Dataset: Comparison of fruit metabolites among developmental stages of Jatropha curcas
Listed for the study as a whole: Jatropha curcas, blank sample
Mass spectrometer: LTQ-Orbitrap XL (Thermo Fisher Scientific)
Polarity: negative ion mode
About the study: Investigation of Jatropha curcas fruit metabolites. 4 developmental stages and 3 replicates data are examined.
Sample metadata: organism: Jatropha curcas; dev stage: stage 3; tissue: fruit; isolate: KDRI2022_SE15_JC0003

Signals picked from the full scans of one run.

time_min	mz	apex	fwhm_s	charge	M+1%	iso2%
5.12	441.931	7.9e4	14	-	-	-
5.12	835.353	7.5e4	12	-	-	-
5.15	1145.684	6.5e5	19	1	68	27
5.15	659.393	6.2e5	18	1	41	-
5.15	222.956	4.8e5	21	1	10	-
5.15	1178.427	4.4e5	16	1	52	18
5.15	438.930	3.8e5	16	1	17	-
5.15	962.496	1.7e5	16	1	47	-
5.15	1319.647	1.5e5	19	1	92	-
5.15	164.950	1.5e5	19	-	-	-
5.15	322.122	1.1e5	16	-	-	-
5.15	865.295	9.2e4	14	-	-	-
5.15	1322.649	8.1e4	18	-	-	-
5.18	264.967	7.1e5	21	-	-	-
5.18	1448.786	2.8e5	16	1	81	35
5.18	304.112	2.0e5	16	1	23	-
5.18	384.078	1.3e5	16	-	-	-
5.18	572.064	1.3e5	18	-	-	-
5.18	193.035	6.9e4	25	-	-	-
5.21	429.019	7.0e5	10	-	-	-
5.21	440.927	5.0e5	16	-	-	-
5.21	442.924	2.4e5	16	-	-	-
5.21	406.963	2.3e5	10	-	-	-
5.21	688.096	2.2e5	9	-	-	-
5.21	399.009	1.7e5	9	-	-	-
5.21	444.089	8.8e4	14	-	-	-
5.21	411.097	8.5e4	16	-	-	-
5.21	528.164	7.0e4	14	-	-	-
5.21	268.961	6.6e4	18	-	-	-
5.24	368.998	7.8e5	7	-	-	-
5.24	266.964	4.1e5	21	-	-	-
5.24	584.153	1.7e5	7	-	-	-
5.24	1321.644	1.4e5	16	-	-	-
5.27	360.970	5.6e5	7	-	-	-
5.27	242.939	1.4e5	11	-	-	-
5.27	241.011	1.2e5	9	-	-	-
5.27	606.026	1.1e5	5	-	-	-
5.27	590.052	7.5e4	10	-	-	-
5.27	143.035	7.1e4	24	-	-	-
5.27	592.049	6.6e4	9	-	-	-
5.27	308.977	6.6e4	7	-	-	-
5.30	460.905	5.0e5	7	-	-	-
5.30	302.923	4.6e5	9	-	-	-
5.30	416.089	3.9e5	9	-	-	-
5.30	516.024	3.4e5	14	-	-	-
5.30	304.920	2.8e5	11	-	-	-
5.30	500.050	2.0e5	7	-	-	-
5.30	286.949	1.6e5	9	-	-	-
5.30	422.949	1.5e5	7	-	-	-
5.30	288.946	1.2e5	7	-	-	-
5.30	959.285	8.9e4	9	-	-	-
5.30	199.072	7.0e4	18	-	-	-
5.32	264.934	3.6e5	9	-	-	-
5.32	348.895	3.4e5	11	-	-	-
5.32	432.856	3.2e5	12	-	-	-
5.32	516.817	3.1e5	12	-	-	-
5.32	600.779	3.0e5	12	-	-	-
5.32	544.866	2.6e5	7	-	-	-
5.32	386.884	2.2e5	16	-	-	-
5.32	599.985	1.9e5	16	-	-	-
5.32	180.973	1.4e5	9	-	-	-
5.32	388.881	1.3e5	19	-	-	-
5.32	667.973	1.1e5	9	-	-	-
5.32	668.766	9.1e4	11	-	-	-
5.32	472.843	9.1e4	19	-	-	-
5.32	752.727	8.0e4	11	-	-	-
5.35	370.825	6.5e5	9	-	-	-
5.35	286.864	6.5e5	9	-	-	-
5.35	538.748	5.5e5	7	-	-	-
5.35	454.786	5.4e5	7	-	-	-
5.35	248.908	4.7e5	7	-	-	-
5.35	164.947	3.7e5	7	-	-	-
5.35	540.746	1.8e5	7	-	-	-
5.35	690.696	1.4e5	7	-	-	-
5.35	602.776	9.1e4	11	-	-	-
5.38	554.722	6.6e5	7	-	-	-
5.38	638.683	5.7e5	7	-	-	-
5.38	722.644	5.0e5	7	-	-	-
5.38	622.709	4.8e5	7	-	-	-
5.38	706.670	4.2e5	7	-	-	-
5.38	388.798	3.7e5	7	-	-	-
5.38	472.759	3.0e5	7	-	-	-
5.38	806.605	3.0e5	9	-	-	-
5.38	640.680	2.9e5	7	-	-	-
5.38	790.631	2.9e5	7	-	-	-
5.38	304.836	2.9e5	7	-	-	-
5.38	556.719	2.7e5	9	-	-	-
5.38	724.642	2.3e5	9	-	-	-
5.38	708.668	2.1e5	7	-	-	-
5.38	974.528	2.0e5	7	-	-	-
5.38	266.881	2.0e5	7	-	-	-
5.38	874.593	1.9e5	7	-	-	-
5.38	792.629	1.8e5	7	-	-	-
5.38	958.553	1.6e5	7	-	-	-
5.38	1042.515	1.6e5	7	-	-	-
5.38	876.590	1.6e5	7	-	-	-
5.38	892.565	1.6e5	7	-	-	-
5.38	1044.512	1.6e5	7	-	-	-
5.38	1142.449	1.1e5	7	-	-	-
5.38	1126.476	9.4e4	7	-	-	-
